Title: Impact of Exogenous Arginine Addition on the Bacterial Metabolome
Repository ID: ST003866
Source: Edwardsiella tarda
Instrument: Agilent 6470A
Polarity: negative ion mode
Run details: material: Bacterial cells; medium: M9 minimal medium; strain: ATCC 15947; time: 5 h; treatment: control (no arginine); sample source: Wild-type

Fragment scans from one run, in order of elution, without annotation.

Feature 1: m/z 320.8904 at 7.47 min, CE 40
# m/z	Intensity
78.958	11
92.995	9
116.927	100
169.006	8
174.955	12
193.008	8
206.897	10
216.988	8
220.040	48
240.989	15
252.990	18
254.986	11
269.279	9
272.996	11
280.982	9
300.992	27

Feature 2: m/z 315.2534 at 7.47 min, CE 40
# m/z	Intensity
110.975	31
112.984	5
129.013	5
130.948	4
150.954	7
178.948	16
178.963	8
200.880	9
217.945	44
228.989	7
234.854	5
254.986	5
266.986	14
291.187	4
294.982	13
297.241	6
315.254	100

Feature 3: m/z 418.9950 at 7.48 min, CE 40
# m/z	Intensity
154.991	11
217.012	11
218.938	100
250.995	12
270.921	16
290.985	11
338.988	15
358.991	17
378.982	43
398.987	21

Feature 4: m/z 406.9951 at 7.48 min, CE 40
# m/z	Intensity
51.065	15
78.957	71
96.959	19
152.995	100
174.879	16
178.089	15
220.090	52
220.116	39
290.986	24
339.166	22
366.986	43
386.992	21
406.998	56

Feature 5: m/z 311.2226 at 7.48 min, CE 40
# m/z	Intensity
72.992	2
75.007	3
118.965	9
130.965	1
146.960	54
147.963	1
160.975	2
174.910	1
174.955	100
175.959	2
197.117	5
218.181	7
242.943	7
250.993	2
271.001	1
290.987	3
311.220	3

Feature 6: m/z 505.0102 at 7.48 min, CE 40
# m/z	Intensity
78.958	30
110.984	10
146.960	7
152.995	22
164.926	17
167.011	13
174.954	8
218.749	17
218.776	34
251.201	17
253.216	31
267.233	24
268.236	8
269.211	100
437.230	98
444.995	8
484.992	9
505.009	19

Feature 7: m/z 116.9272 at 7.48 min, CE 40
# m/z	Intensity
99.925	17
100.925	2
116.928	100

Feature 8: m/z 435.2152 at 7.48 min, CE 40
# m/z	Intensity
78.958	8
80.964	1
110.984	5
167.010	5
185.021	3
267.164	1
267.197	18
267.232	100
268.236	3
311.975	3
326.989	1
394.991	1
414.993	1

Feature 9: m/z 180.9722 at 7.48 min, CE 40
# m/z	Intensity
68.994	3
84.989	2
86.985	1
92.918	1
112.961	1
112.984	100

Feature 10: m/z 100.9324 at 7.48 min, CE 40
# m/z	Intensity
57.033	1
86.000	4
100.932	100

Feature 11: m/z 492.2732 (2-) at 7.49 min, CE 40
# m/z	Intensity
71.277	6
78.958	34
110.925	6
116.398	8
118.999	7
152.995	45
217.566	100
227.201	73
240.737	7
267.232	55
295.227	73
295.261	13
303.446	13
344.941	19
424.247	16
492.274	84
757.359	8
845.241	8

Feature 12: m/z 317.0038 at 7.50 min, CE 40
# m/z	Intensity
112.963	1
112.984	100
113.988	1
180.972	10
218.779	2
248.960	3

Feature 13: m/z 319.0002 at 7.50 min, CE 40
# m/z	Intensity
110.096	16
112.985	91
114.933	19
114.989	46
118.091	16
136.893	38
157.946	18
166.991	17
187.000	18
194.986	21
202.993	24
214.993	31
234.999	24
238.992	25
243.781	16
278.982	100
290.986	16
298.991	74

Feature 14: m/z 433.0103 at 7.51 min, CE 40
# m/z	Intensity
167.917	35
210.014	34
276.991	40
284.974	100
355.841	39
392.996	45
412.991	47

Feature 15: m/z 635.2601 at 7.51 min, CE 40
# m/z	Intensity
67.055	6
78.958	100
84.918	6
152.995	70
158.977	11
171.005	41
326.983	7
342.915	7
407.224	15
514.326	7
635.269	25

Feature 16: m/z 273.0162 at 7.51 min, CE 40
# m/z	Intensity
92.995	21
109.041	24
128.994	17
169.007	26
185.002	21
189.015	25
204.989	33
212.997	25
224.816	30
232.983	86
233.006	24
240.829	18
252.988	100

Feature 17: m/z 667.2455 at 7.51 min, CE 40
# m/z	Intensity
78.958	13
110.984	9
112.984	21
167.011	14
174.956	6
218.763	33
251.267	5
295.264	100
296.267	8
463.283	39
531.273	22

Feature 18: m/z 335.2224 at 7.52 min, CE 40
# m/z	Intensity
84.951	4
100.932	20
115.919	56
130.943	67
131.943	6
190.992	5
198.932	6
218.962	34
228.989	5
266.987	12
267.197	19
289.179	7
294.981	6
306.982	5
314.988	16
335.223	100

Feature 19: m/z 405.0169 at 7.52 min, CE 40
# m/z	Intensity
112.985	37
172.884	33
200.881	100
240.987	48
260.997	44
268.868	69
269.213	30
324.991	41
364.990	43
384.991	59

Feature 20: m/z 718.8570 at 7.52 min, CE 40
# m/z	Intensity
146.960	42
174.955	100
237.008	8
242.943	30
310.931	19
378.919	24
393.416	8

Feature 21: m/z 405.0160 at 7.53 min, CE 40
# m/z	Intensity
83.972	18
100.039	37
124.855	19
132.978	21
172.884	39
200.880	79
220.130	100
240.989	54
260.994	23
268.868	58
269.212	21
281.002	23
324.989	23
337.199	20
364.986	35
384.994	29

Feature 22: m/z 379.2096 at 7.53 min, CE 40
# m/z	Intensity
72.992	2
75.008	5
118.965	6
146.960	50
174.955	100
175.959	1
197.118	5
218.773	3
218.800	5
219.099	2
242.943	24
265.106	1
290.986	2
311.225	3
318.983	2
338.989	1
358.991	2
379.208	2

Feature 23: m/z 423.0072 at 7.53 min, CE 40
# m/z	Intensity
78.958	30
116.905	10
152.995	30
167.011	14
218.753	15
218.767	14
218.800	21
224.814	21
253.217	18
254.220	68
255.232	100
278.986	23
382.994	14
402.986	12

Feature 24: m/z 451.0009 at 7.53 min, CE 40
# m/z	Intensity
54.926	11
78.958	30
100.039	100
110.974	22
110.984	12
115.889	9
167.009	15
178.947	11
183.174	17
189.122	10
253.216	47
283.227	62
283.265	58
284.222	91
370.991	13
410.984	16

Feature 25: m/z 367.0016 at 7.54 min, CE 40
# m/z	Intensity
96.959	62
178.992	37
198.998	31
220.259	100
240.988	37
269.231	24
306.977	23
326.986	44
346.991	35

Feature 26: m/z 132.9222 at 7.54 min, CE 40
# m/z	Intensity
99.924	2
100.932	3
107.035	1
115.919	100
115.942	1
116.919	10
117.917	7
132.922	12

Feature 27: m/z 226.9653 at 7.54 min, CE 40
# m/z	Intensity
63.999	4
70.998	6
86.993	14
92.995	9
102.987	18
114.987	18
130.982	90
142.991	16
158.977	100
159.004	4
162.998	12
178.992	7
185.943	4
206.987	10
213.198	3
219.835	20
219.861	5

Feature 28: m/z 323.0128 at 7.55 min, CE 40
# m/z	Intensity
146.960	38
178.992	64
198.999	42
214.991	33
216.989	67
219.006	26
235.000	34
243.146	27
252.985	30
262.994	42
266.744	25
282.979	31
302.988	100

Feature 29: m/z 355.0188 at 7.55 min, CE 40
# m/z	Intensity
79.872	25
105.982	27
140.135	28
210.999	56
228.987	37
231.006	51
294.998	38
312.951	34
314.989	100
334.987	69

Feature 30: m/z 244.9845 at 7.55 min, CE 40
# m/z	Intensity
59.909	20
115.920	23
128.994	25
130.943	20
167.808	20
176.959	23
176.997	61
178.992	40
180.989	72
203.101	19
204.989	100
205.009	29
216.989	39
224.804	34
224.997	61
240.288	21
244.981	93

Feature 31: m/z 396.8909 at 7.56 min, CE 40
# m/z	Intensity
78.958	16
90.932	9
115.920	1
140.010	4
146.922	6
152.994	1
192.928	9
196.037	6
199.170	100
200.173	11
221.164	6
227.201	2
228.205	7
248.901	2
260.919	2
290.986	2
356.981	2
376.991	2

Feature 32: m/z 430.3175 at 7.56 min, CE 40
# m/z	Intensity
51.951	14
78.958	100
150.089	15
153.819	16
158.978	43

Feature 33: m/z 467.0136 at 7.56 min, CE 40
# m/z	Intensity
61.987	60
92.928	29
219.973	100
219.998	48
269.213	58
270.215	40
322.993	39
376.859	30
426.991	59

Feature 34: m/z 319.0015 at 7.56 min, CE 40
# m/z	Intensity
112.985	37
114.989	35
136.893	11
154.992	12
204.989	15
214.993	20
217.819	100
217.844	18
228.989	9
238.994	12
251.110	10
255.136	12
258.998	12
278.987	32
290.986	18
298.995	46
300.871	9
319.006	18

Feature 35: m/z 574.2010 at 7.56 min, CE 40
# m/z	Intensity
58.029	7
73.929	5
78.958	65
88.945	4
96.968	8
143.825	4
174.113	5
186.938	100
217.749	5
217.794	14
217.836	15
217.875	5
224.813	8
228.949	7
458.950	6
475.396	6

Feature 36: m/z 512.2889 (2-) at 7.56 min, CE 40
# m/z	Intensity
78.953	4
78.958	19
104.953	3
152.995	45
196.039	4
220.543	14
253.217	13
267.233	100
267.318	3
268.237	8
320.441	4
378.173	3
424.602	4
464.274	4
512.290	48
603.342	4
757.348	9
758.151	4

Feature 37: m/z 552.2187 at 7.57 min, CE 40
# m/z	Intensity
78.958	100
96.968	8
160.962	1
217.784	11
220.984	1
484.231	53
484.312	1
485.234	2

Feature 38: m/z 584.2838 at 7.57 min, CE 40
# m/z	Intensity
64.058	2
78.958	18
122.000	7
146.960	3
152.994	22
174.956	5
175.958	3
196.037	10
196.893	4
218.006	27
225.159	4
225.185	100
226.189	3
268.059	6
385.693	3
422.231	31
551.351	3
584.284	33

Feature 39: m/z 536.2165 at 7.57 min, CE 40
# m/z	Intensity
78.958	5
100.932	27
110.037	5
112.985	4
115.919	100
116.927	6
130.943	65
152.995	6
196.865	5
218.952	18
218.979	22
271.822	4
289.790	5
344.963	5

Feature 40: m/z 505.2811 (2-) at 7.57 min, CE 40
# m/z	Intensity
78.958	27
152.995	31
164.926	27
167.010	11
174.955	17
217.573	18
217.598	88
253.217	64
267.232	70
269.212	100
300.901	10
340.982	10
437.231	83
444.990	11
464.998	12
484.999	17
505.285	31
743.328	11

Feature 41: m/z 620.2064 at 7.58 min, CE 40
# m/z	Intensity
78.958	100
152.995	11
186.938	70
220.879	39
440.676	9

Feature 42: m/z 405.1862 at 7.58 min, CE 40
# m/z	Intensity
76.046	13
100.039	45
101.042	17
111.965	18
112.985	64
200.880	54
214.190	12
240.988	35
260.996	25
268.868	30
269.212	76
281.002	17
285.228	23
312.335	18
337.199	100
357.238	15
364.986	21
384.993	32

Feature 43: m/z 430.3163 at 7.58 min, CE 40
# m/z	Intensity
78.958	75
136.984	17
154.889	18
158.976	52
218.092	100
218.119	78
226.967	28

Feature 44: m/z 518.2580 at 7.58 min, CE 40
# m/z	Intensity
78.958	34
112.984	100
134.046	48
310.320	22
461.311	25

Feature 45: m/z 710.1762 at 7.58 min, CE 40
# m/z	Intensity
78.958	67
186.938	100
212.977	9
224.799	12
250.930	15
254.926	71
261.268	10
292.760	11
479.991	15
642.189	17
653.128	10

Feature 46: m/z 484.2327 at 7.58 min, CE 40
# m/z	Intensity
78.958	100
96.968	7
484.231	44

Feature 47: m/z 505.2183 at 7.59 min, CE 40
# m/z	Intensity
78.958	44
152.995	43
164.926	38
174.955	28
253.217	100
267.233	86
269.212	86
269.241	18
340.987	15
345.746	14
437.233	72
469.095	15

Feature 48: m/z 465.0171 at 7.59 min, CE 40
# m/z	Intensity
78.958	22
110.984	10
140.010	3
167.010	10
185.021	4
196.037	5
199.170	28
200.173	9
267.197	6
267.233	20
268.236	3
295.263	27
296.234	3
296.267	100
297.239	14
297.277	9
396.215	14
397.217	8

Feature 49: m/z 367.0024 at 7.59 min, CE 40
# m/z	Intensity
78.958	100
171.102	36
198.998	23
240.987	27
278.987	23
306.984	33
318.984	21
326.987	27
346.990	47

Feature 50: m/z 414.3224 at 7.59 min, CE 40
# m/z	Intensity
54.178	14
67.093	12
87.924	13
92.170	13
102.553	14
218.448	37
218.474	100

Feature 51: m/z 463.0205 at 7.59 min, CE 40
# m/z	Intensity
78.958	9
110.984	8
167.010	10
185.021	3
199.169	1
295.184	1
295.229	6
295.264	100
296.266	1
396.216	1

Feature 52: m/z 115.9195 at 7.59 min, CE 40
# m/z	Intensity
99.925	32
100.925	1
115.920	100

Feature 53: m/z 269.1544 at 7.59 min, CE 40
# m/z	Intensity
62.963	6
113.096	1
127.113	1
132.978	1
155.107	7
163.075	4
165.090	1
171.102	5
172.885	3
178.099	7
200.880	5
228.988	3
240.988	1
248.996	2
251.201	12
253.123	12
254.129	1
269.156	100

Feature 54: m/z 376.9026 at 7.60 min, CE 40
# m/z	Intensity
78.958	33
104.952	100
155.974	15
240.932	18
240.988	16
258.960	16
265.283	17
288.990	20
290.985	20
336.993	27
356.988	22

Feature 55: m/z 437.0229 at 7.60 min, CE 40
# m/z	Intensity
78.958	13
80.964	5
110.984	8
146.961	3
150.845	3
164.926	7
167.010	8
171.102	4
174.954	3
185.021	6
251.201	11
267.232	10
268.236	29
269.177	3
269.212	100
269.238	5
376.984	4
396.988	3

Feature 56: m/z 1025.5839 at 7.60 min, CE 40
# m/z	Intensity
78.958	79
96.968	9
120.883	3
152.995	100
218.863	29
253.216	5
267.232	49
328.988	4
560.298	27
831.429	4
993.568	6
1025.588	21

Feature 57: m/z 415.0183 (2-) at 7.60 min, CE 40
# m/z	Intensity
74.607	52
80.457	50
128.836	48
161.656	50
185.096	58
218.835	100
218.877	71
224.817	66
250.997	52
271.002	46
275.574	55
293.181	52
328.984	78
354.984	80
374.987	79
382.022	46
394.982	94
629.558	50

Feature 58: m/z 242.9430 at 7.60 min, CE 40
# m/z	Intensity
118.965	20
128.995	1
146.960	77
160.976	3
174.955	100
194.987	1
202.993	1
218.015	2
218.042	5
223.000	1

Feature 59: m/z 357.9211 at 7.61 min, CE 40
# m/z	Intensity
171.045	100
249.181	56
254.987	89
290.985	63

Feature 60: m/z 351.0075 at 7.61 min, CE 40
# m/z	Intensity
98.015	25
130.120	21
151.826	20
210.994	22
216.988	30
219.745	48
219.771	100
240.989	22
247.000	34
250.997	22
290.984	59
309.680	22
310.992	35
330.997	23

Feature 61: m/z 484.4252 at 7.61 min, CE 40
# m/z	Intensity
78.958	100
96.968	7
218.863	1

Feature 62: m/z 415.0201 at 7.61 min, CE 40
# m/z	Intensity
65.913	49
78.958	51
218.858	100
224.816	69
314.987	51
354.987	83
375.002	57
394.992	93

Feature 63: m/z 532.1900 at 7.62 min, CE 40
# m/z	Intensity
78.958	16
112.984	3
140.010	5
152.994	2
167.009	1
196.037	10
199.170	100
199.238	1
200.175	2
214.048	2
267.234	5
295.264	4
296.267	16
396.215	56
464.203	20
464.286	13

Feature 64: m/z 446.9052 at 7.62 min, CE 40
# m/z	Intensity
118.965	6
146.960	52
167.161	2
174.955	100
242.943	50
263.323	2
283.000	3
290.984	3
293.124	3
310.930	7

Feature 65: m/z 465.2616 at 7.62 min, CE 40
# m/z	Intensity
78.958	31
110.984	6
140.010	5
167.010	5
185.020	6
196.037	10
199.170	52
200.173	98
268.235	12
269.211	5
279.233	11
295.261	11
296.267	9
297.241	100
297.270	13
396.217	7
397.218	92
465.268	33

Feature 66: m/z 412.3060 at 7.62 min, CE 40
# m/z	Intensity
65.948	32
115.942	25
218.836	28
218.882	100
224.799	35
224.821	35
240.990	40
253.233	30
268.939	30
298.160	33
352.985	51

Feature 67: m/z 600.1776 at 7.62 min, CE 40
# m/z	Intensity
78.958	15
112.984	14
140.011	4
152.995	3
196.037	15
199.170	100
253.217	4
264.026	2
296.269	4
392.759	2
396.215	58
396.274	2
397.218	2
464.204	26
464.278	4

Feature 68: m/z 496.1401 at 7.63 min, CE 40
# m/z	Intensity
78.958	100
99.925	14
114.948	13
115.919	10
141.959	12
152.995	59
179.891	17
196.894	24
199.170	25
267.234	10
268.237	11
299.257	10
353.172	8
402.325	8
460.121	12
496.139	65

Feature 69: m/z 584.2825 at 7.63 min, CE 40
# m/z	Intensity
63.963	5
78.958	29
119.845	6
122.000	11
152.995	27
174.955	19
175.173	6
175.959	12
186.033	7
196.037	11
196.895	9
225.185	100
422.231	36
516.226	7
584.283	34

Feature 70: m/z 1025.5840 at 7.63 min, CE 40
# m/z	Intensity
78.958	69
96.968	5
152.995	100
218.171	32
253.216	4
267.232	45
297.097	3
421.231	3
441.508	3
560.298	26
603.342	3
993.573	7
1025.587	26

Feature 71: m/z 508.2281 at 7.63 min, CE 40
# m/z	Intensity
59.013	100
78.958	33
140.011	13
152.995	15
174.955	15
196.037	26
235.926	13
243.197	41
268.944	16
269.943	16
284.973	57
285.975	65
293.827	14
304.913	25
311.224	20
311.257	20
331.287	15
440.241	83

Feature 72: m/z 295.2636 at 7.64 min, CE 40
# m/z	Intensity
70.998	4
86.992	5
102.987	4
114.987	10
130.983	33
131.983	4
158.977	57
159.979	5
164.926	5
178.991	4
206.985	4
219.101	24
226.964	10
226.990	6
254.986	10
266.985	5
274.993	5
295.263	100

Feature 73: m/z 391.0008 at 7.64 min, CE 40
# m/z	Intensity
187.195	39
216.989	62
218.278	100
266.987	60
268.944	39
276.887	36
302.986	54
330.978	56
350.989	61
370.989	43

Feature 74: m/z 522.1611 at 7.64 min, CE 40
# m/z	Intensity
78.958	50
112.984	100
113.987	20
117.995	14
199.170	87
248.962	17
249.962	24
287.312	17
454.178	30
454.267	20
